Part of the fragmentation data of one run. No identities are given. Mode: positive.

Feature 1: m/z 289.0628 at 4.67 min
89.038 7
117.033 6
123.039 6
135.045 8
145.030 12
153.018 100
163.041 72
164.054 7

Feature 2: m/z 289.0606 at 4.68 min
111.008 7
135.045 14
139.031 5
145.032 14
153.019 100
154.024 6
163.039 62
164.043 10
164.071 8

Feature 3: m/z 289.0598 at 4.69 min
68.999 4
77.040 3
111.006 6
123.046 5
135.045 10
136.041 5
145.029 12
146.033 3
153.018 100
154.023 11
163.040 47
164.040 10
271.068 4

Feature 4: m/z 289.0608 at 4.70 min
111.006 5
117.032 7
135.047 8
145.026 10
153.019 100
154.027 8
161.073 3
163.038 67
164.040 8
179.032 8
187.039 7
243.093 5
258.075 4

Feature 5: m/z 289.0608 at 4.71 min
69.002 3
117.038 5
121.064 4
123.043 5
135.045 8
145.030 5
153.018 100
154.017 11
161.065 4
163.038 52
164.046 4
179.034 4
187.058 6

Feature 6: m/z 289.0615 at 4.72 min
123.041 7
135.044 16
139.035 4
145.029 10
153.018 100
154.022 12
157.061 4
163.039 75
164.047 6
179.033 8
205.052 5

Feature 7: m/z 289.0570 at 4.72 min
83.012 4
123.044 4
135.042 11
145.031 11
153.018 100
154.024 11
163.039 57
164.040 13
179.039 8

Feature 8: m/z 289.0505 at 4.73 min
94.042 4
135.045 8
145.028 28
153.018 100
154.019 7
163.039 56
164.049 5
179.034 4
187.047 5

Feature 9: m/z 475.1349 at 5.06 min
85.031 4
113.027 4
113.090 5
147.040 5
153.091 5
175.041 12
177.055 10
187.073 4
206.888 4
207.068 100
208.074 9
209.153 15
243.091 4

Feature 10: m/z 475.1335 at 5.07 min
85.027 5
147.050 4
149.094 6
175.037 16
191.149 6
207.066 100
207.175 5
208.069 11
208.100 7
209.156 15
309.121 4

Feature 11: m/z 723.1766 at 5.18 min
247.056 14
273.076 100
274.081 21
289.069 10
293.110 6
316.142 6
339.144 5
409.104 10
410.092 7
410.144 8
425.077 9
426.087 7
435.110 13
561.131 23
562.142 5

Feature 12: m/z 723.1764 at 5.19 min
247.053 13
273.075 100
274.077 12
289.068 8
299.043 4
315.069 5
425.088 10
435.119 24
436.123 8
451.115 5
561.143 12
562.138 7

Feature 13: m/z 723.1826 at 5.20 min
247.058 13
273.074 100
274.079 15
289.115 7
300.045 4
409.091 10
410.092 6
425.081 9
435.119 18
436.107 7
561.143 15
562.137 6

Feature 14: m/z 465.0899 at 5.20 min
83.052 8
85.034 4
129.049 10
145.068 5
147.065 6
177.056 9
303.049 100
304.061 15

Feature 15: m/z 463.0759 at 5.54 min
83.049 17
147.063 6
167.071 8
175.059 6
193.072 4
219.100 4
285.014 6
287.055 100
287.179 4
288.058 11
289.062 4

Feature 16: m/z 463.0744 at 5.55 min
69.038 4
76.053 4
83.048 14
111.044 4
167.064 6
177.052 4
183.075 4
184.072 4
185.123 4
257.037 5
287.055 100
287.192 6
288.058 15
289.051 4

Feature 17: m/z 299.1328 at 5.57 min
83.049 100
84.052 6
85.068 12
95.050 8
97.029 15
97.063 7
123.039 7
137.063 10
141.056 7
155.091 5

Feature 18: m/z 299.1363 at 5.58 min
83.049 100
85.026 4
85.064 23
95.050 5
97.029 8
97.061 7
113.061 5
123.047 5
141.057 5
155.069 12
183.060 8
201.072 5

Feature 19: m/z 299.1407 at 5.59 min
69.030 3
83.049 100
84.050 5
85.064 21
86.067 4
97.028 8
97.063 9
101.061 5
107.075 4
109.066 3
113.060 8
121.071 3
123.059 7
137.059 6
141.063 6
155.073 12
156.076 6
183.063 5
201.074 3

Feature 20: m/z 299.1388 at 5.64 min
81.036 3
81.072 3
83.049 100
84.051 8
85.064 20
86.066 3
95.049 7
97.027 16
97.064 8
109.064 5
113.059 7
123.042 7
137.063 5
141.055 8
155.072 10
183.065 3
201.079 3

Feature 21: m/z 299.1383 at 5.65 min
81.069 2
83.049 100
84.051 8
85.064 19
95.049 6
97.028 12
97.064 5
99.044 2
101.019 2
101.059 4
113.060 8
123.042 6
137.061 9
141.053 8
147.040 3
155.070 10
183.067 5
201.075 3

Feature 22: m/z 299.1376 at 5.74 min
81.032 2
81.070 3
83.049 100
84.053 7
85.065 18
95.049 7
97.029 12
97.065 3
113.060 8
123.043 9
137.059 8
141.054 4
155.071 13
165.058 3
183.063 4
201.074 5

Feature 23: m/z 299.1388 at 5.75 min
81.068 2
83.049 100
84.053 4
85.065 19
95.050 4
97.029 12
97.063 4
101.060 3
113.059 4
123.043 5
137.058 5
141.054 4
155.069 13
165.057 2
183.067 4
201.078 3

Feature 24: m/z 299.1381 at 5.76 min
81.070 2
83.049 100
84.052 7
85.064 19
95.049 4
97.028 12
97.064 4
101.059 3
109.063 4
113.060 5
123.045 7
137.058 6
141.051 4
155.072 10
183.062 3
201.074 4

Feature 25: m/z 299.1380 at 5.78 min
81.071 3
83.049 100
84.053 4
85.065 18
95.049 4
97.029 11
97.066 4
101.061 2
109.067 2
113.061 5
123.046 5
137.061 5
141.057 4
155.069 10
165.056 3
183.064 4
201.078 3

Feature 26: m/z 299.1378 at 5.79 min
81.070 3
83.049 100
84.053 5
85.064 20
95.049 4
97.028 11
97.065 6
101.060 2
113.059 4
123.043 5
137.060 7
141.056 4
155.071 10
165.054 2
183.066 3
201.078 2

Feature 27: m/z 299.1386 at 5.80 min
81.069 2
83.049 100
84.054 4
85.064 20
95.050 4
97.029 12
97.065 4
101.058 3
109.065 3
113.060 4
123.044 6
137.059 7
141.055 5
155.069 11
165.052 2
183.066 3
201.075 4

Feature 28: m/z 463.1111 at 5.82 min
83.049 7
84.056 3
287.055 100
288.061 19
313.069 11
314.111 3
343.082 5
354.123 4
367.083 6
368.080 3
409.103 3

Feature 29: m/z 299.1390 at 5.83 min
81.069 2
83.049 100
84.052 6
85.064 18
95.049 4
97.028 11
97.065 5
101.058 3
113.061 4
123.043 5
137.059 6
141.055 4
155.071 10
165.053 2
183.070 2
201.077 4

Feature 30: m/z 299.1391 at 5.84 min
81.073 3
83.049 100
84.052 8
85.064 19
95.049 5
97.028 11
97.065 5
101.060 4
109.065 3
113.060 6
123.043 6
137.059 6
141.055 4
155.070 11
165.055 4
201.077 3

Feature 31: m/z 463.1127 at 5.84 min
83.049 5
99.039 3
147.067 3
163.070 3
175.062 4
257.039 3
287.057 100
288.056 16
303.048 3
313.084 5
343.087 11
344.085 4
367.073 5
397.088 3
409.089 4
427.109 8

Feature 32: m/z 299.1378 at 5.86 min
81.068 3
83.049 100
84.052 6
85.065 18
86.067 3
95.051 3
97.029 11
97.065 5
101.061 3
109.066 2
113.060 5
123.043 5
137.059 4
141.054 4
155.070 8
183.064 4
201.077 2

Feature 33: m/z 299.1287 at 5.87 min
81.070 3
83.049 100
84.052 5
85.064 17
95.051 3
97.028 11
97.064 5
101.059 4
109.066 3
113.059 4
123.044 4
137.059 6
141.057 4
155.071 8
165.055 4
183.068 4
201.077 4

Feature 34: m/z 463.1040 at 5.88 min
83.048 5
259.100 3
287.054 100
288.057 19
313.069 4
314.086 3
343.075 13
343.140 3
344.086 4
367.090 5
397.094 4
409.096 4
427.108 4

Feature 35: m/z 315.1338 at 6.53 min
67.055 6
69.068 5
81.076 8
83.049 100
84.055 7
97.027 12
97.066 8
101.060 6
111.042 10
125.060 11
127.076 6
137.054 6
153.053 9
155.071 8
161.104 5
171.064 16
199.054 7
217.072 13

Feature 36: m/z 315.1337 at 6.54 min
79.052 4
81.070 4
83.049 100
84.052 10
85.032 6
95.047 3
97.030 17
97.064 20
101.059 10
111.044 14
113.036 3
125.060 17
127.074 5
137.057 8
153.055 12
155.072 11
156.077 3
161.093 4
171.066 13
181.047 8
199.059 12
217.070 14

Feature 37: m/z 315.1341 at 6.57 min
69.069 3
79.054 4
81.068 3
83.049 100
84.051 8
85.027 2
95.049 5
97.029 14
97.065 10
101.059 8
109.064 4
111.045 10
112.045 3
125.060 16
127.077 2
135.045 2
137.060 9
139.038 2
153.053 11
155.070 19
157.045 2
157.082 2
171.069 16
181.052 5
199.059 11
200.062 2
217.070 14

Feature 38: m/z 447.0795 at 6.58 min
83.048 5
107.050 5
121.093 5
167.076 12
185.095 5
199.136 5
271.060 100
272.059 12
428.340 5

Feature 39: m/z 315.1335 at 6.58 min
69.069 2
81.069 5
83.049 100
84.053 4
95.048 4
97.029 17
97.066 9
101.060 6
107.051 2
109.065 2
111.044 8
125.060 14
137.058 6
139.037 2
153.055 10
155.072 16
171.066 12
181.053 5
199.060 10
217.071 14

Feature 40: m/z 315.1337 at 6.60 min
71.046 2
81.070 5
83.049 100
84.052 5
95.048 3
97.030 15
97.065 9
101.059 6
109.065 2
111.044 11
125.061 13
126.062 2
137.060 6
153.054 8
155.070 17
156.076 2
171.066 9
181.053 4
199.061 10
200.066 2
217.071 13

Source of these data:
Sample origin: Eremophila fallax
MS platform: micrOTOF-Q II
This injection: setting: eremean; material: leaf extract; phylogenetic clade: ag
Dataset: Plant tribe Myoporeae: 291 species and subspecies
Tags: Eremophila, Scrophulariaceae, Myoporeae, diterpenoid, serrulatane, viscidane
